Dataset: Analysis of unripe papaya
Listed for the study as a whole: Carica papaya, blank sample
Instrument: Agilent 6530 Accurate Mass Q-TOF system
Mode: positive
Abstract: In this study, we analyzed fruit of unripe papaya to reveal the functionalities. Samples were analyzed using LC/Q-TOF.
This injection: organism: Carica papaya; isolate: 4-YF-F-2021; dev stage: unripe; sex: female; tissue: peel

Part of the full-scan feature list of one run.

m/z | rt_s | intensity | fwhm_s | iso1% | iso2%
308.279 | 2047 | 1.4e3 | 12 | - | -
352.304 | 2047 | 1.7e3 | 3 | - | -
276.261 | 2047 | 1.3e3 | 4 | - | -
246.241 | 2047 | 1.2e3 | 4 | - | -
300.289 | 2048 | 2.4e3 | 8 | 31 | -
304.295 | 2048 | 1.4e3 | 3 | - | -
404.240 | 2048 | 1.4e3 | 2 | - | -
297.239 | 2048 | 1.6e3 | 8 | - | -
218.212 | 2048 | 1.2e3 | 5 | - | -
924.014 | 2049 | 2.1e3 | 21 | - | -
820.498 | 2050 | 1.3e3 | 5 | - | -
694.141 | 2050 | 2.0e3 | 18 | - | -
279.160 | 2050 | 1.4e3 | 6 | - | -
363.309 | 2052 | 1.3e3 | 21 | - | -
274.273 | 2052 | 1.8e3 | 21 | - | -
308.279 | 2053 | 1.3e3 | 2 | - | -
408.311 | 2053 | 1.5e3 | 5 | - | -
149.024 | 2053 | 1.3e3 | 6 | - | -
102.087 | 2053 | 1.3e3 | 12 | - | -
279.162 | 2054 | 1.2e3 | 7 | - | -
185.094 | 2054 | 2.1e3 | 5 | - | -
291.253 | 2054 | 1.3e3 | 4 | - | -
660.489 | 2054 | 1.3e3 | 17 | - | -
246.241 | 2054 | 1.2e3 | 1 | - | -
512.414 | 2055 | 1.4e3 | 20 | - | -
329.157 | 2055 | 1.2e3 | 3 | - | -
319.283 | 2055 | 1.8e3 | 14 | - | -
368.424 | 2056 | 2.0e3 | 16 | - | -
308.279 | 2056 | 1.4e3 | 5 | - | -
246.240 | 2056 | 1.2e3 | 5 | - | -
616.463 | 2056 | 2.0e3 | 68 | - | -
404.236 | 2056 | 1.3e3 | 15 | - | -
163.130 | 2057 | 1.6e3 | 25 | - | -
274.274 | 2057 | 1.6e3 | 4 | - | -
199.169 | 2057 | 1.2e3 | 5 | - | -
427.373 | 2057 | 1.4e3 | 4 | - | -
172.111 | 2057 | 1.3e3 | 3 | - | -
424.360 | 2058 | 2.3e3 | 22 | - | -
228.198 | 2058 | 1.7e3 | 2 | - | -
408.310 | 2059 | 2.1e3 | 5 | - | -
441.358 | 2059 | 1.2e3 | 11 | - | -
185.094 | 2059 | 2.2e3 | 7 | - | -
425.215 | 2059 | 1.5e3 | 3 | - | -
279.159 | 2059 | 1.3e3 | 7 | - | -
304.298 | 2059 | 1.2e3 | 3 | - | -
394.352 | 2059 | 1.2e3 | 11 | - | -
419.317 | 2059 | 2.6e3 | 8 | - | -
482.403 | 2059 | 1.3e3 | 13 | - | -
98.061 | 2060 | 2.2e3 | 24 | - | -
158.964 | 2060 | 1.2e3 | 13 | - | -
337.143 | 2061 | 1.9e3 | 4 | - | -
388.391 | 2061 | 1.3e3 | 6 | - | -
149.023 | 2061 | 1.2e3 | 8 | - | -
228.194 | 2061 | 1.7e3 | 1 | - | -
425.215 | 2061 | 1.4e3 | 18 | - | -
158.153 | 2062 | 1.5e3 | 44 | - | -
230.247 | 2062 | 2.7e3 | 78 | - | -
163.128 | 2062 | 1.5e3 | 3 | - | -
732.450 | 2062 | 1.2e3 | 7 | - | -
427.301 | 2062 | 1.2e3 | 3 | - | -
261.109 | 2063 | 2.8e3 | 38 | - | -
163.131 | 2063 | 1.8e3 | 8 | - | -
102.087 | 2064 | 1.4e3 | 4 | - | -
291.252 | 2064 | 1.3e3 | 9 | - | -
438.376 | 2064 | 1.2e3 | 7 | - | -
380.336 | 2064 | 2.0e3 | 7 | - | -
380.334 | 2065 | 2.1e3 | 17 | - | -
660.489 | 2066 | 1.2e3 | 11 | - | -
246.243 | 2066 | 1.2e3 | 6 | - | -
275.262 | 2066 | 1.6e3 | 14 | - | -
193.144 | 2066 | 1.5e3 | 19 | - | -
228.194 | 2067 | 1.5e3 | 2 | - | -
149.025 | 2068 | 1.2e3 | 5 | - | -
185.093 | 2068 | 2.3e3 | 7 | - | -
485.386 | 2069 | 1.2e3 | 10 | - | -
319.283 | 2070 | 1.3e3 | 11 | - | -
394.351 | 2070 | 1.4e3 | 10 | - | -
463.131 | 2071 | 1.4e3 | 5 | - | -
660.485 | 2071 | 1.3e3 | 4 | - | -
445.118 | 2071 | 1.3e3 | 5 | - | -
427.376 | 2072 | 1.7e3 | 18 | - | -
279.160 | 2073 | 1.4e3 | 11 | - | -
336.309 | 2073 | 2.0e3 | 15 | - | -
185.095 | 2073 | 1.9e3 | 5 | - | -
228.199 | 2073 | 1.8e3 | 10 | - | -
218.212 | 2073 | 1.5e3 | 18 | - | -
408.310 | 2074 | 1.9e3 | 15 | - | -
102.084 | 2074 | 1.2e3 | 2 | - | -
275.265 | 2074 | 1.2e3 | 3 | - | -
438.376 | 2074 | 1.2e3 | 11 | - | -
391.284 | 2075 | 1.8e3 | 24 | - | -
424.363 | 2075 | 1.8e3 | 7 | - | -
284.331 | 2076 | 1.3e3 | 3 | - | -
512.414 | 2076 | 1.3e3 | 21 | - | -
382.437 | 2076 | 1.3e3 | 4 | - | -
158.962 | 2076 | 1.2e3 | 2 | - | -
335.281 | 2077 | 1.2e3 | 10 | - | -
163.131 | 2077 | 1.5e3 | 3 | - | -
279.161 | 2077 | 1.3e3 | 5 | - | -
304.298 | 2077 | 1.6e3 | 33 | - | -
352.311 | 2078 | 2.0e3 | 1 | - | -
185.092 | 2078 | 1.8e3 | 1 | - | -
284.327 | 2078 | 1.5e3 | 4 | - | -
319.281 | 2078 | 1.3e3 | 5 | - | -
149.024 | 2079 | 1.3e3 | 11 | - | -
540.448 | 2079 | 1.3e3 | 4 | - | -
352.307 | 2080 | 2.5e3 | 18 | - | -
228.196 | 2080 | 1.8e3 | 4 | - | -
660.490 | 2081 | 1.2e3 | 39 | - | -
408.316 | 2081 | 1.4e3 | 3 | - | -
424.359 | 2081 | 1.8e3 | 1 | - | -
335.278 | 2081 | 1.2e3 | 3 | - | -
380.335 | 2082 | 1.8e3 | 23 | - | -
308.280 | 2082 | 1.6e3 | 20 | - | -
274.272 | 2082 | 1.5e3 | 5 | - | -
424.353 | 2083 | 1.8e3 | 2 | - | -
185.095 | 2083 | 1.7e3 | 3 | - | -
193.145 | 2083 | 1.2e3 | 5 | - | -
468.387 | 2084 | 1.7e3 | 23 | - | -
103.956 | 2084 | 1.5e3 | 210 | - | -
115.083 | 2084 | 1.2e3 | 5 | - | -
424.360 | 2085 | 1.9e3 | 3 | - | -
185.093 | 2085 | 2.4e3 | 5 | - | -
228.196 | 2085 | 1.9e3 | 3 | - | -
336.308 | 2086 | 1.4e3 | 7 | - | -
284.332 | 2086 | 1.4e3 | 1 | - | -
540.444 | 2086 | 1.2e3 | 10 | - | -
748.043 | 2086 | 1.2e3 | 4 | - | -
228.201 | 2086 | 1.4e3 | 2 | - | -
230.245 | 2087 | 1.8e3 | 4 | - | -
193.142 | 2088 | 1.4e3 | 4 | - | -
748.037 | 2088 | 1.5e3 | 21 | - | -
230.247 | 2089 | 1.9e3 | 7 | - | -
528.411 | 2089 | 2.7e3 | 136 | - | -
424.359 | 2089 | 1.8e3 | 7 | - | -
482.402 | 2089 | 1.2e3 | 11 | - | -
408.310 | 2089 | 1.8e3 | 13 | - | -
335.279 | 2089 | 1.2e3 | 9 | - | -
163.131 | 2090 | 1.7e3 | 22 | - | -
415.319 | 2090 | 2.3e3 | 6 | - | -
694.141 | 2090 | 1.8e3 | 21 | - | -
193.142 | 2090 | 1.3e3 | 5 | - | -
482.395 | 2091 | 1.4e3 | 1 | - | -
468.384 | 2092 | 1.5e3 | 4 | - | -
284.329 | 2092 | 1.4e3 | 11 | - | -
482.401 | 2092 | 1.2e3 | 10 | - | -
391.285 | 2092 | 1.9e3 | 15 | - | -
408.308 | 2092 | 1.6e3 | 2 | - | -
438.377 | 2092 | 1.2e3 | 13 | - | -
149.023 | 2093 | 1.3e3 | 15 | - | -
441.352 | 2093 | 1.2e3 | 3 | - | -
369.427 | 2094 | 2.4e3 | 10 | - | -
924.015 | 2094 | 2.3e3 | 21 | - | -
391.285 | 2094 | 1.6e3 | 3 | - | -
424.281 | 2096 | 1.3e3 | 8 | - | -
226.180 | 2096 | 1.2e3 | 12 | - | -
274.273 | 2096 | 1.9e3 | 19 | - | -
424.364 | 2096 | 1.8e3 | 4 | - | -
228.197 | 2096 | 1.9e3 | 8 | - | -
420.320 | 2097 | 1.6e3 | 30 | - | -
279.160 | 2097 | 1.3e3 | 6 | - | -
424.358 | 2097 | 1.8e3 | 15 | - | -
468.389 | 2097 | 1.6e3 | 6 | - | -
158.964 | 2098 | 1.4e3 | 17 | - | -
408.313 | 2099 | 1.8e3 | 6 | - | -
115.086 | 2099 | 1.2e3 | 6 | - | -
102.086 | 2100 | 1.4e3 | 13 | - | -
144.981 | 2100 | 1.2e3 | 7 | - | -
391.285 | 2100 | 1.6e3 | 16 | - | -
496.417 | 2100 | 1.3e3 | 15 | - | -
394.350 | 2101 | 1.3e3 | 16 | - | -
312.363 | 2101 | 1.6e3 | 12 | - | -
350.325 | 2102 | 1.7e3 | 11 | - | -
193.142 | 2102 | 1.5e3 | 10 | - | -
158.154 | 2102 | 1.4e3 | 12 | - | -
230.247 | 2102 | 1.9e3 | 18 | - | -
274.274 | 2102 | 1.5e3 | 4 | - | -
748.040 | 2102 | 1.6e3 | 5 | - | -
468.389 | 2103 | 1.5e3 | 7 | - | -
158.964 | 2103 | 1.3e3 | 14 | - | -
60.045 | 2104 | 2.7e3 | 24 | - | -
102.089 | 2104 | 1.2e3 | 3 | - | -
261.109 | 2105 | 2.6e3 | 16 | - | -
369.428 | 2106 | 1.5e3 | 11 | - | -
102.085 | 2106 | 1.4e3 | 4 | - | -
424.283 | 2106 | 1.3e3 | 20 | - | -
352.306 | 2107 | 2.1e3 | 45 | - | -
441.352 | 2107 | 1.2e3 | 4 | - | -
228.199 | 2107 | 1.6e3 | 6 | - | -
163.132 | 2107 | 1.2e3 | 3 | - | -
408.313 | 2108 | 1.7e3 | 9 | - | -
572.436 | 2108 | 2.3e3 | 98 | - | -
226.180 | 2108 | 1.2e3 | 3 | - | -
193.144 | 2109 | 1.4e3 | 18 | - | -
312.359 | 2109 | 1.2e3 | 6 | - | -
228.196 | 2109 | 1.6e3 | 3 | - | -
185.096 | 2109 | 1.8e3 | 4 | - | -
308.279 | 2110 | 1.5e3 | 18 | - | -
279.159 | 2110 | 1.4e3 | 7 | - | -
115.084 | 2111 | 1.3e3 | 7 | - | -
